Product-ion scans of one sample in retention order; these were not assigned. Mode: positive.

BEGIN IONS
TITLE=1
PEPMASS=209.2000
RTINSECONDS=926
121.1160 3
133.1583 3
137.1004 2
149.0141 58
151.0781 9
152.1822 16
153.1627 13
163.1379 10
166.9986 50
173.2223 3
177.1348 3
182.1937 43
191.1301 100
192.2032 11
END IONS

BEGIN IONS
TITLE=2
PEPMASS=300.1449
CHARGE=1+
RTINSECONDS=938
111.0566 4
145.0318 2
168.0468 5
175.1126 4
191.1482 3
198.9278 3
223.1865 2
237.2389 9
239.8364 8
240.9940 8
243.0817 5
253.2072 3
254.2079 3
255.1860 5
256.1348 7
257.2055 9
264.2422 9
265.1639 5
268.3032 3
282.1281 31
283.2028 100
284.1080 2
END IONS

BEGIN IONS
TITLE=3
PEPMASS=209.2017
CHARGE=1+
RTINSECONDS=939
100.1138 10
113.1110 3
123.1461 3
135.0953 6
149.1489 79
151.0793 8
152.1664 9
153.1939 12
163.1669 8
167.0405 61
168.1908 2
181.1436 6
182.2336 39
191.0608 100
192.0443 7
END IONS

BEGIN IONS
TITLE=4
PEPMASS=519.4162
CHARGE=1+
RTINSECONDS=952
213.1601 12
305.9540 10
327.2086 9
342.9003 11
369.0850 16
370.0869 10
371.1900 9
379.1598 9
387.1484 14
389.1395 10
417.3158 10
431.2464 17
433.9302 15
435.0267 15
443.2353 12
445.3135 18
459.1269 61
460.1406 13
461.2072 57
473.3658 10
475.1589 13
476.1167 10
477.1684 11
483.1928 37
484.2556 13
501.2434 100
502.2129 21
513.4959 17
END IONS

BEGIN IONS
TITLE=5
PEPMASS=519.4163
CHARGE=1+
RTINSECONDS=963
271.2295 9
313.1873 8
321.1714 9
333.3103 8
361.2228 7
363.2240 7
371.4538 9
385.1534 10
392.7993 11
399.2377 10
401.1750 8
404.9910 8
419.1374 7
431.2477 9
435.1065 30
445.2371 16
457.2512 11
459.2456 56
460.2644 11
461.3041 48
475.1119 13
483.2737 12
484.2905 11
491.0732 7
501.3066 100
502.1782 34
510.6883 18
513.8379 19
END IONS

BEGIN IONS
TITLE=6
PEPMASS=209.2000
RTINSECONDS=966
123.1075 4
135.1234 4
149.0527 65
151.1299 7
152.1967 12
153.1604 10
163.2119 7
165.1752 2
167.0763 45
173.1810 3
181.2316 5
182.2037 47
182.8979 4
191.1422 100
192.2025 10
END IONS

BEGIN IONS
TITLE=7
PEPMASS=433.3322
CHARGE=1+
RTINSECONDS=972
98.9512 3
98.9841 43
129.0251 3
147.0673 4
149.0238 100
149.0454 7
149.0613 5
151.0412 8
208.9544 6
210.9523 7
222.8711 4
237.1682 4
295.8353 4
304.7022 4
343.0170 16
344.0151 9
345.0139 33
361.0274 11
362.0306 6
363.0258 21
405.7130 3
411.3011 4
END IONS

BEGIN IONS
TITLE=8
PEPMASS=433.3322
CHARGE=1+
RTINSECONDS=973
85.1077 46
127.1200 59
141.1092 62
149.0980 22
167.1766 2
275.0757 100
289.0940 96
293.2057 24
307.2649 19
313.0232 2
321.0251 5
322.8928 6
343.1374 16
344.0744 7
345.0747 30
345.9512 2
348.0646 3
373.1892 5
375.1319 6
391.3500 2
397.2536 4
398.2958 3
415.3785 18
416.2513 22
424.8828 4
END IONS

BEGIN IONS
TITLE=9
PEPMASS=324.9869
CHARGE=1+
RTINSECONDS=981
123.0819 11
125.0465 8
137.1486 8
139.0565 6
153.1457 6
165.0294 8
193.1627 4
195.1297 4
209.1053 15
221.0507 4
225.2719 5
226.2102 6
237.1687 8
251.2309 12
261.2610 7
263.1737 4
264.1079 10
265.1630 28
267.1502 25
268.1815 7
269.0233 7
278.0323 6
279.1217 18
283.2246 6
289.1560 17
295.1873 5
306.1049 20
307.2176 100
END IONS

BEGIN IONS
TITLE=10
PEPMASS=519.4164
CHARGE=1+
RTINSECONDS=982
123.0476 10
267.2165 10
306.8660 11
313.1919 17
327.2938 15
385.3015 10
387.2192 11
405.1700 20
419.2704 10
424.0623 10
431.2936 18
434.1165 24
434.9880 32
437.0881 17
456.3120 16
457.2690 14
459.1670 73
460.3860 12
461.1652 60
463.1658 13
475.1938 26
475.9711 10
477.1913 15
484.1617 25
501.3960 100
502.3479 41
510.8764 14
513.7832 47
END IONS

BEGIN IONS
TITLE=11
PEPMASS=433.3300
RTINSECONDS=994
85.1059 37
127.0953 60
141.0903 72
148.9799 17
273.2849 2
275.0989 100
289.0523 81
289.7367 3
293.2113 25
307.2241 17
318.8251 2
320.9120 9
323.0100 6
345.1453 3
359.2159 2
373.1884 8
375.1070 8
397.2903 4
415.2017 15
416.2983 16
END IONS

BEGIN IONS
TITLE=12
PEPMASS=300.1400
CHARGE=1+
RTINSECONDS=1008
113.0664 3
132.9850 5
145.1353 2
155.0555 5
167.1551 2
187.0187 5
194.1758 4
200.2318 4
215.1374 2
224.2148 2
226.1519 5
236.9832 3
240.1906 15
241.0772 6
242.1322 9
254.2466 8
255.2328 2
257.1663 2
258.1692 3
265.1881 3
268.3366 2
282.2129 32
283.1670 100
END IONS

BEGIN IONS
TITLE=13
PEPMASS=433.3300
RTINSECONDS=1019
85.0974 42
99.1081 19
127.1149 67
141.1168 65
148.9921 18
273.2948 2
275.0852 89
283.2449 2
289.0571 100
293.1446 26
303.1474 3
307.1978 22
319.0736 4
320.9825 8
322.9463 4
345.2487 4
348.8301 2
373.1135 4
375.1269 6
389.1848 4
397.1459 3
398.1928 3
415.2668 16
416.2289 18
417.1064 2
END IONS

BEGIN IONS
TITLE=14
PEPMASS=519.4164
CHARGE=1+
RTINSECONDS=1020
217.2154 10
255.1370 11
311.2184 14
387.1524 15
389.2368 21
403.2206 14
419.1761 10
431.2857 18
433.1163 13
434.1598 15
435.0670 26
436.9680 25
443.3770 11
457.3231 13
459.1798 45
460.2590 19
461.1991 62
462.0742 10
473.3160 11
475.2733 24
483.2219 17
484.2784 11
500.7098 17
501.3534 100
502.3397 35
503.5661 10
510.9455 13
513.8378 18
END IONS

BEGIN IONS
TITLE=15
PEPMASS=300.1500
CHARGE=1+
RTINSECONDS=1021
95.0926 3
123.1203 4
149.1733 3
170.9851 3
194.1578 4
199.1456 3
212.0925 4
214.9973 3
219.0472 3
226.2864 3
240.0217 5
241.0990 17
242.1288 14
245.1649 7
254.2636 10
258.1527 4
259.1246 3
265.1943 3
272.2027 2
281.2605 6
282.2340 36
283.1884 100
END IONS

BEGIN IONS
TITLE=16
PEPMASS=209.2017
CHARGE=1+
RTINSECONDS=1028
109.1155 3
124.0979 3
135.1262 6
137.1466 2
139.0711 34
147.1382 3
148.9862 64
151.1906 7
152.1582 13
153.1692 10
163.1355 6
167.0609 51
173.1725 3
190.1445 8
191.0700 100
END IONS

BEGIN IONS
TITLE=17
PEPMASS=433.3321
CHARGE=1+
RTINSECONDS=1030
83.0879 3
85.0782 43
99.0940 19
127.0821 76
141.0883 77
149.0266 25
155.1858 3
210.9922 2
275.0771 92
289.0503 100
293.1436 24
307.2298 19
319.0228 3
320.9825 6
322.9640 8
347.9005 2
373.0937 11
375.1039 5
389.1374 3
396.9724 5
415.3094 15
416.2112 22
424.9187 2
END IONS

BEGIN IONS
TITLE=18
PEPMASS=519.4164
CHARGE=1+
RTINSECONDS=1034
295.1503 10
311.2907 21
313.1856 11
327.3067 10
333.1093 11
349.0284 10
373.1852 12
383.0575 11
384.7629 14
385.8876 13
417.3140 15
421.4900 10
434.0677 26
435.0758 27
445.2540 11
457.1077 11
459.0771 40
459.9579 16
461.1517 83
474.7568 26
477.0979 14
483.2022 25
483.9680 15
501.2307 100
502.3574 40
510.2468 12
511.0904 11
513.6219 28
END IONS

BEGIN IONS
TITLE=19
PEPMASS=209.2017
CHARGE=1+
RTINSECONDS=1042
100.1127 14
113.0663 5
124.0329 8
137.1581 3
139.0558 29
149.0544 64
151.1698 6
152.1480 14
153.0807 9
163.1516 8
165.2128 3
166.2079 2
167.0523 44
173.1911 3
177.1040 7
181.1354 5
182.2278 44
191.0920 100
192.1877 7
END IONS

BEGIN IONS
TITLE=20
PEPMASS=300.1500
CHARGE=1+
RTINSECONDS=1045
139.9316 3
168.1815 2
177.0331 3
189.1401 3
194.0387 2
197.2546 3
202.1960 3
232.0852 2
240.0438 19
241.0907 5
242.1467 5
243.1260 3
245.1748 4
250.2665 5
254.2020 2
258.0218 4
264.2630 8
265.1538 3
272.1093 3
281.9716 41
283.0915 100
END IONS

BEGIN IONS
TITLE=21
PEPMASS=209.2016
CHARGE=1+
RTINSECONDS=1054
100.1152 17
113.0687 5
123.1510 3
127.1217 2
135.1275 8
139.1617 32
149.0286 67
149.8697 3
151.0884 10
153.1185 13
163.0910 4
165.2061 3
166.1921 6
167.0479 49
181.1391 4
182.1730 50
189.9106 2
191.0627 100
194.1339 2
END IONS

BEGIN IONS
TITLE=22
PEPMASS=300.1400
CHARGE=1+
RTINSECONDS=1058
153.1249 4
177.1029 4
196.0750 8
198.1947 10
225.1356 7
237.1313 5
240.1724 24
241.2338 6
242.1184 4
254.2989 5
256.0843 5
257.2354 10
258.1896 4
260.1105 6
264.2350 8
271.2831 4
282.2209 40
283.2108 100
END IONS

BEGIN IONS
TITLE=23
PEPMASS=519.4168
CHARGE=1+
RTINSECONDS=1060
149.0789 8
181.1578 9
253.1506 6
267.1647 7
333.1906 8
369.0602 12
387.2405 23
389.2032 11
401.1860 6
403.1281 8
431.2475 13
434.0618 19
435.0665 14
437.1455 10
443.1523 8
445.3016 22
457.1298 6
458.9700 45
459.7309 24
461.3611 48
475.1554 28
477.2832 8
481.2557 6
483.2712 11
485.3626 9
501.3231 100
502.3665 34
513.3965 27
END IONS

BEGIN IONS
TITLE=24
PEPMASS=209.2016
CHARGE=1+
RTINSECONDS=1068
109.1325 3
111.1154 3
113.1450 3
139.1721 38
149.0999 72
151.1545 12
152.1728 23
163.1693 5
165.1893 2
166.2049 6
167.0441 57
181.1566 7
182.1746 71
190.1726 5
191.0979 100
END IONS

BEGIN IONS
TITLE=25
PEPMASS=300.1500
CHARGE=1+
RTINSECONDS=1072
168.1873 1
176.0264 1
210.1392 1
214.8473 1
225.1427 1
237.1586 1
239.0590 1
241.0644 2
243.2102 1
245.0858 1
254.2036 1
255.1178 1
257.1267 1
258.1147 1
264.0715 1
265.1927 2
272.1808 1
282.1808 8
283.1734 17
283.9660 1
300.1539 100
END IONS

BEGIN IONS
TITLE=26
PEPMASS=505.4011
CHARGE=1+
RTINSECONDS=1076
319.1538 4
320.1552 5
357.2423 4
371.3656 6
377.2036 8
389.1551 10
391.1484 5
417.2319 9
419.9552 10
421.1035 14
429.3647 4
431.2155 8
433.2263 6
445.1494 23
446.1896 4
447.1817 23
448.2205 8
461.1980 7
461.9988 7
463.1610 6
469.3812 4
470.2026 5
487.3229 47
488.3170 40
496.8564 100
497.4598 77
498.1852 5
505.3937 87
END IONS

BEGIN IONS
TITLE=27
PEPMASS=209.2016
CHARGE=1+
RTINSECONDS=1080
111.0901 3
133.0810 4
137.1239 3
139.1292 39
149.0553 76
151.1195 7
153.2026 12
163.1125 7
166.1757 11
167.1599 53
179.0789 3
181.1775 6
191.0770 100
192.2273 17
END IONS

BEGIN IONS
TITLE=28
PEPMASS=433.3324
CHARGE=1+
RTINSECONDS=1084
85.0911 40
99.1165 18
126.0203 2
127.1128 59
141.0771 69
148.9899 22
167.0399 2
275.0600 97
289.0546 100
293.2155 23
307.1625 24
319.0561 2
320.9596 8
322.9707 6
345.1293 3
348.1736 3
351.0002 2
359.0787 4
373.1550 5
375.0898 7
387.3376 3
390.7073 2
397.0490 5
398.0579 3
415.2173 14
416.1982 21
END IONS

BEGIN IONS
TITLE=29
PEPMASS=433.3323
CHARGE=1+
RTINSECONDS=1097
83.0827 2
85.0789 49
99.0644 17
127.0660 58
141.0777 66
148.9738 20
275.0956 85
289.0869 100
293.1085 23
307.0702 19
320.8898 9
322.9289 5
334.7189 3
347.9704 3
348.8468 2
373.1025 10
375.1225 6
397.1608 2
415.3041 13
416.1796 17
END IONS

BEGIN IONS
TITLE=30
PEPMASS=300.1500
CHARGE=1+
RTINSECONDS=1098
111.0193 3
140.1158 3
153.0192 3
168.0882 8
199.1919 5
211.1717 3
237.2087 8
239.2829 4
240.1274 13
241.0509 14
242.2745 8
245.1782 9
256.2659 7
258.2822 4
265.2085 9
268.2014 4
270.8996 5
272.2913 5
282.1606 38
283.1779 100
END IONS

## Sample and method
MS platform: LTQ Velos ETD
Sample: method: lipidomics LC-MS/MS positive mode; run type: blank
Dataset: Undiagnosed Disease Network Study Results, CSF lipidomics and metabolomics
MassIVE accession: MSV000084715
